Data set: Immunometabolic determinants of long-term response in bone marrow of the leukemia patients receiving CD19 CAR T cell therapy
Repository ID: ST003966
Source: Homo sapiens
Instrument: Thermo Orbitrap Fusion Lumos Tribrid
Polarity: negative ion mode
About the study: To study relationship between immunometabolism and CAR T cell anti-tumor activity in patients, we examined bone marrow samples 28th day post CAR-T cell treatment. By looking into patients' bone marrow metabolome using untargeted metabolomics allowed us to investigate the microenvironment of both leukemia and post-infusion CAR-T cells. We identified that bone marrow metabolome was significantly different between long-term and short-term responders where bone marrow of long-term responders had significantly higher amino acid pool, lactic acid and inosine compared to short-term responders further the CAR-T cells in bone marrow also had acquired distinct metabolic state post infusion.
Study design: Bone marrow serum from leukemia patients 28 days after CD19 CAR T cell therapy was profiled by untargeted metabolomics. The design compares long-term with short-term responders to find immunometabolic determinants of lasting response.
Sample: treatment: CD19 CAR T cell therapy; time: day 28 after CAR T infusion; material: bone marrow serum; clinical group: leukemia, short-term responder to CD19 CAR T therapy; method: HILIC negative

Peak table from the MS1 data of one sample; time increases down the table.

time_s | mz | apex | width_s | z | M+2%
252 | 359.1098 | 1.3e5 | 20 | - | -
252 | 174.0408 | 1.1e5 | 18 | - | -
252 | 158.9468 | 8.3e4 | 41 | - | -
252 | 200.0023 | 7.9e4 | 22 | - | -
252 | 301.0210 | 6.0e4 | 12 | - | -
253 | 181.0718 | 4.4e5 | 18 | - | -
253 | 121.0506 | 4.0e5 | 18 | - | -
253 | 282.0394 | 1.3e5 | 18 | - | -
253 | 362.0000 | 6.3e4 | 15 | - | -
253 | 111.0282 | 6.3e4 | 15 | - | -
255 | 110.0248 | 8.1e5 | 19 | - | -
255 | 305.0992 | 5.6e5 | 17 | - | -
255 | 487.1322 | 2.9e5 | 13 | 1 | -
255 | 122.0247 | 1.3e5 | 23 | - | -
255 | 590.3076 | 9.7e4 | 43 | - | -
255 | 380.1041 | 9.0e4 | 12 | - | -
255 | 328.0400 | 7.3e4 | 16 | - | -
255 | 112.0406 | 6.1e4 | 28 | - | -
255 | 227.0926 | 6.0e4 | 13 | - | -
255 | 325.0655 | 6.4e5 | 19 | - | -
255 | 353.0605 | 4.2e5 | 16 | 1 | -
255 | 412.0219 | 3.2e5 | 20 | 1 | -
255 | 360.9983 | 2.6e5 | 19 | - | -
255 | 112.0492 | 2.3e5 | 22 | - | -
255 | 537.2462 | 2.1e5 | 19 | 1 | -
255 | 555.2388 | 1.0e5 | 15 | - | -
255 | 569.2545 | 9.2e4 | 19 | - | -
255 | 331.1015 | 9.1e4 | 15 | - | -
255 | 597.2314 | 8.5e4 | 12 | - | -
255 | 153.0306 | 8.0e4 | 23 | - | -
256 | 135.8947 | 6.8e4 | 45 | - | -
257 | 200.0564 | 5.7e5 | 19 | - | -
257 | 140.0353 | 2.5e5 | 17 | - | -
257 | 328.0788 | 1.6e5 | 17 | - | -
257 | 342.9875 | 1.4e5 | 12 | - | -
257 | 495.1183 | 1.0e5 | 18 | - | -
257 | 111.0200 | 7.6e5 | 20 | - | -
257 | 379.1010 | 5.2e5 | 11 | - | -
257 | 82.0298 | 2.3e5 | 17 | - | -
257 | 93.0094 | 1.7e5 | 7 | - | -
257 | 448.1366 | 1.3e5 | 13 | - | -
258 | 243.0689 | 3.2e5 | 16 | - | -
258 | 113.0486 | 2.5e5 | 22 | - | -
258 | 155.0462 | 1.2e5 | 22 | - | -
258 | 182.0459 | 6.2e4 | 18 | - | -
258 | 201.0599 | 6.5e4 | 14 | - | -
259 | 291.9887 | 1.5e5 | 138 | - | -
259 | 291.0334 | 1.5e5 | 85 | - | -
259 | 84.0091 | 1.1e5 | 22 | - | -
259 | 364.0636 | 9.4e4 | 20 | - | -
259 | 102.0196 | 8.8e4 | 72 | - | -
259 | 308.0629 | 6.9e4 | 19 | - | -
259 | 160.9374 | 1.2e5 | 11 | - | -
259 | 166.9937 | 7.9e4 | 168 | - | -
259 | 306.1024 | 7.8e4 | 16 | - | -
259 | 401.0830 | 7.5e4 | 10 | - | -
259 | 183.0118 | 6.2e4 | 84 | - | -
260 | 589.3042 | 2.3e5 | 41 | - | -
260 | 178.2964 | 1.4e5 | 8 | - | -
260 | 393.0990 | 7.0e4 | 16 | - | -
261 | 313.1195 | 2.3e5 | 38 | 1 | -
261 | 293.0521 | 1.4e5 | 18 | - | -
261 | 137.0355 | 8.8e4 | 23 | - | -
261 | 359.0711 | 8.4e4 | 17 | - | -
261 | 217.0343 | 2.3e5 | 20 | - | -
261 | 223.0473 | 2.3e5 | 17 | - | -
261 | 226.9266 | 8.1e4 | 44 | - | -
261 | 381.1166 | 8.0e4 | 8 | - | -
261 | 658.3964 | 6.6e4 | 16 | - | -
261 | 192.9898 | 6.4e4 | 16 | - | -
262 | 247.0825 | 7.3e4 | 17 | - | -
262 | 280.0674 | 9.0e4 | 45 | - | -
262 | 246.0326 | 6.4e4 | 17 | - | -
263 | 281.0545 | 4.9e5 | 19 | - | -
263 | 283.0517 | 1.7e5 | 16 | - | -
263 | 285.0923 | 1.4e5 | 19 | - | -
263 | 211.1339 | 6.1e4 | 53 | - | -
263 | 308.0737 | 2.9e5 | 18 | - | -
265 | 245.0292 | 6.8e5 | 17 | - | -
265 | 171.0079 | 6.6e4 | 19 | - | -
265 | 284.0888 | 1.1e6 | 21 | - | -
265 | 135.0390 | 1.1e5 | 19 | - | -
265 | 355.0274 | 8.9e4 | 16 | - | -
265 | 213.1132 | 7.0e4 | 64 | - | -
266 | 630.3654 | 1.5e5 | 18 | - | -
266 | 372.1050 | 1.4e5 | 13 | - | -
268 | 127.0513 | 1.2e5 | 52 | - | -
268 | 136.0282 | 3.5e5 | 18 | - | -
268 | 340.1051 | 5.9e4 | 12 | - | -
269 | 92.0254 | 8.8e5 | 19 | - | -
269 | 135.0372 | 2.6e5 | 19 | - | -
269 | 234.9565 | 1.5e5 | 11 | - | -
269 | 303.9907 | 1.2e5 | 18 | - | -
269 | 220.0089 | 7.1e4 | 19 | - | -
269 | 181.0368 | 6.2e4 | 6 | - | -
271 | 216.8537 | 6.5e4 | 35 | - | -
272 | 253.1082 | 8.7e4 | 28 | - | -
272 | 161.9136 | 8.0e4 | 28 | - | -
273 | 149.0278 | 2.1e5 | 31 | - | -
273 | 135.0450 | 8.5e4 | 30 | - | -
